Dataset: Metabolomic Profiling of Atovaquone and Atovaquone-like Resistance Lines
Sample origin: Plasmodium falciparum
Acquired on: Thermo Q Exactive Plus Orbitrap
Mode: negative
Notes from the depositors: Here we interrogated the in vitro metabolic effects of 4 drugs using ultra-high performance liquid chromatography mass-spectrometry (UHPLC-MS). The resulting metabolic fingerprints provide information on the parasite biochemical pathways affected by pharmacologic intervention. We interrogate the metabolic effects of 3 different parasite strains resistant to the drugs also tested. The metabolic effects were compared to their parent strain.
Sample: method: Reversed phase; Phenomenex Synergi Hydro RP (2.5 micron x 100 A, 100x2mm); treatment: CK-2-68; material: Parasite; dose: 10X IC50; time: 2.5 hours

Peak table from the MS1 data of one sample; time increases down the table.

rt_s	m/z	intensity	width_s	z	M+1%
42	96.970	4.4e5	21	-	-
45	359.015	3.5e5	4	1	10
45	238.981	1.5e5	4	1	13
45	176.981	1.3e5	4	1	14
45	258.940	1.1e5	4	1	16
45	237.993	1.0e5	3	-	-
46	301.027	5.2e5	3	1	24
46	187.010	3.7e5	4	1	5
46	229.057	3.1e5	4	1	7
46	379.004	2.9e5	3	1	25
46	485.049	2.8e5	2	1	43
46	329.022	2.4e5	3	1	24
46	371.069	1.3e5	3	1	20
46	331.969	1.0e5	4	-	-
47	425.040	4.1e5	4	1	31
47	318.996	1.4e5	3	1	14
47	269.013	1.2e5	5	1	14
47	383.030	1.2e5	4	1	24
47	400.998	9.5e4	4	-	-
48	507.043	3.7e5	2	1	34
48	284.029	3.4e5	5	1	30
48	589.047	2.0e5	3	1	42
48	671.050	9.8e4	4	1	53
48	311.060	9.4e4	5	-	-
49	529.038	5.6e5	6	1	21
49	611.041	2.5e5	6	1	28
49	693.044	1.6e5	6	1	30
51	545.012	2.1e5	17	-	-
51	627.015	1.4e5	16	1	26
53	141.000	1.7e5	6	-	-
57	203.023	1.7e5	3	-	-
58	463.009	5.4e5	17	-	-
58	465.006	1.1e5	16	-	-
58	396.979	1.1e5	12	-	-
58	140.987	1.1e5	7	-	-
59	299.003	3.2e5	16	-	-
59	203.023	2.1e5	2	-	-
59	140.779	9.5e4	2	3	15
60	381.006	5.4e5	16	1	13
60	464.011	1.3e5	16	-	-
60	140.999	4.3e5	2	-	-
60	478.983	1.9e5	12	-	-
60	141.046	1.1e5	3	-	-
60	560.986	1.0e5	13	-	-
62	141.048	1.0e5	2	-	-
63	140.995	1.5e5	5	-	-
63	141.000	3.8e5	3	-	-
64	141.034	4.6e5	3	-	-
64	141.004	3.1e5	8	-	-
64	787.989	1.5e5	7	-	-
64	681.961	1.6e5	7	-	-
65	309.104	4.6e5	12	1	11
65	748.985	2.8e5	8	1	25
65	213.086	2.3e5	8	-	-
65	763.964	1.9e5	7	-	-
65	489.084	1.8e5	7	1	18
65	407.081	1.8e5	11	-	-
65	778.935	1.5e5	9	1	35
65	170.051	1.3e5	13	-	-
65	599.958	1.1e5	9	-	-
65	406.002	1.1e5	8	-	-
65	140.982	1.1e5	5	-	-
65	739.000	1.0e5	9	2	63
66	157.994	6.7e5	10	1	17
66	797.042	5.5e5	16	1	27
66	251.051	4.4e5	14	1	9
66	291.008	3.3e5	13	-	-
66	254.968	3.2e5	6	1	8
66	209.004	2.5e5	13	-	-
66	131.083	1.8e5	13	-	-
66	243.075	1.8e5	6	-	-
66	772.014	1.7e5	10	-	-
66	555.114	1.7e5	10	1	16
66	388.985	1.6e5	11	-	-
66	571.088	1.4e5	11	1	40
66	600.952	1.3e5	9	-	-
66	552.990	1.2e5	9	-	-
66	470.987	1.1e5	9	-	-
66	637.117	1.1e5	13	-	-
66	735.094	1.0e5	7	-	-
66	723.026	1.0e5	7	2	50
66	473.110	2.5e5	12	-	-
66	415.058	1.8e5	12	1	19
66	140.779	1.5e5	8	-	-
66	352.945	1.4e5	8	-	-
66	497.060	1.2e5	12	-	-
66	455.014	1.2e5	10	-	-
67	680.958	7.5e5	9	-	-
67	598.954	7.5e5	7	-	-
67	762.961	6.4e5	8	-	-
67	516.951	5.5e5	7	1	13
67	391.108	3.7e5	10	1	16
67	333.055	3.5e5	12	1	13
67	434.948	3.3e5	7	1	14
67	682.955	2.1e5	7	1	19
67	185.022	1.6e5	9	-	-
67	306.981	1.6e5	10	-	-
67	349.028	1.4e5	14	-	-
67	325.078	1.3e5	7	-	-
67	431.031	1.3e5	10	-	-
67	653.091	1.2e5	11	1	36
67	155.032	1.0e5	13	-	-
67	595.038	1.0e5	10	-	-
67	537.016	1.0e5	7	-	-
67	373.011	2.3e5	12	1	17
67	764.959	1.6e5	8	1	20
67	780.002	1.6e5	10	1	52
67	708.026	1.5e5	3	-	-
67	696.932	1.5e5	7	-	-
67	462.017	1.4e5	3	-	-
67	614.928	1.3e5	6	-	-
67	513.035	1.2e5	7	-	-
67	127.997	1.2e5	5	-	-
67	400.071	1.1e5	5	-	-
68	364.040	4.2e5	4	1	15
68	446.042	4.1e5	4	1	10
68	528.045	3.1e5	4	1	19
68	200.033	3.0e5	3	-	-
68	610.049	2.9e5	4	1	18
68	594.075	2.4e5	5	1	24
68	692.052	2.1e5	4	-	-
68	774.056	1.8e5	4	-	-
68	544.019	1.4e5	3	-	-
68	626.023	1.2e5	3	-	-
68	758.081	1.1e5	4	1	23
68	307.151	1.1e5	7	-	-
68	233.086	1.0e5	4	-	-
68	430.068	7.2e5	3	1	11
68	255.107	5.4e5	5	1	9
68	512.071	3.5e5	4	1	19
68	318.068	2.2e5	5	1	16
68	676.078	1.7e5	3	1	22
68	282.036	1.4e5	4	-	-
68	242.151	1.1e5	6	-	-
68	790.029	1.0e5	4	-	-
69	250.166	4.3e5	5	1	15
69	337.111	2.2e5	5	-	-
69	336.187	2.0e5	3	-	-
69	419.114	1.4e5	5	-	-
69	356.104	1.2e5	5	-	-
70	260.125	1.2e5	6	-	-
70	217.003	1.7e5	6	-	-
71	295.052	4.8e5	4	-	-
71	377.056	2.5e5	3	-	-
71	350.045	2.3e5	3	-	-
71	238.031	1.9e5	4	-	-
71	368.229	1.8e5	4	-	-
71	320.034	1.6e5	3	-	-
71	257.076	1.5e5	4	-	-
71	473.074	1.5e5	3	-	-
71	459.059	1.3e5	2	-	-
71	432.048	1.2e5	3	-	-
71	202.012	1.0e5	3	-	-
71	475.032	9.9e4	2	-	-
71	402.037	9.5e4	3	-	-
72	170.043	7.5e5	3	1	5
72	483.101	5.5e5	2	1	13
72	268.041	4.5e5	3	-	-
72	391.071	3.8e5	3	-	-
72	321.080	3.1e5	3	1	14
72	499.074	2.3e5	2	-	-
72	258.070	2.3e5	3	-	-
72	565.104	2.1e5	2	-	-
72	193.065	1.8e5	5	-	-
72	581.078	1.8e5	2	-	-
72	407.045	1.4e5	3	-	-
72	252.046	1.3e5	3	-	-
72	229.023	1.1e5	3	-	-
72	334.050	1.1e5	3	-	-
72	282.057	9.7e4	2	-	-
73	200.054	7.1e5	3	-	-
73	272.086	6.1e5	2	-	-
73	323.096	4.7e5	3	-	-
73	299.097	3.8e5	2	-	-
73	313.113	3.6e5	3	-	-
73	114.020	3.4e5	5	-	-
73	214.049	3.4e5	2	-	-
73	417.072	3.2e5	3	1	15
73	334.105	2.4e5	3	-	-
73	487.145	2.0e5	3	-	-
73	243.038	2.0e5	3	-	-
73	254.088	2.0e5	3	-	-
73	231.060	1.7e5	3	-	-
73	217.119	1.7e5	5	-	-
73	161.057	1.6e5	5	-	-
73	242.076	1.5e5	3	-	-
73	212.054	1.4e5	3	-	-
73	661.178	1.3e5	2	-	-
73	256.091	1.2e5	3	-	-
73	473.130	1.1e5	2	-	-
73	203.104	1.0e5	5	-	-
73	232.094	1.0e5	5	-	-
73	127.051	5.8e5	7	-	-
73	311.110	5.6e5	3	-	-
73	256.104	5.3e5	2	-	-
73	185.093	4.8e5	7	-	-
73	316.117	4.0e5	8	-	-
73	378.132	3.8e5	3	-	-
73	128.035	3.1e5	7	-	-
73	579.175	3.0e5	2	-	-
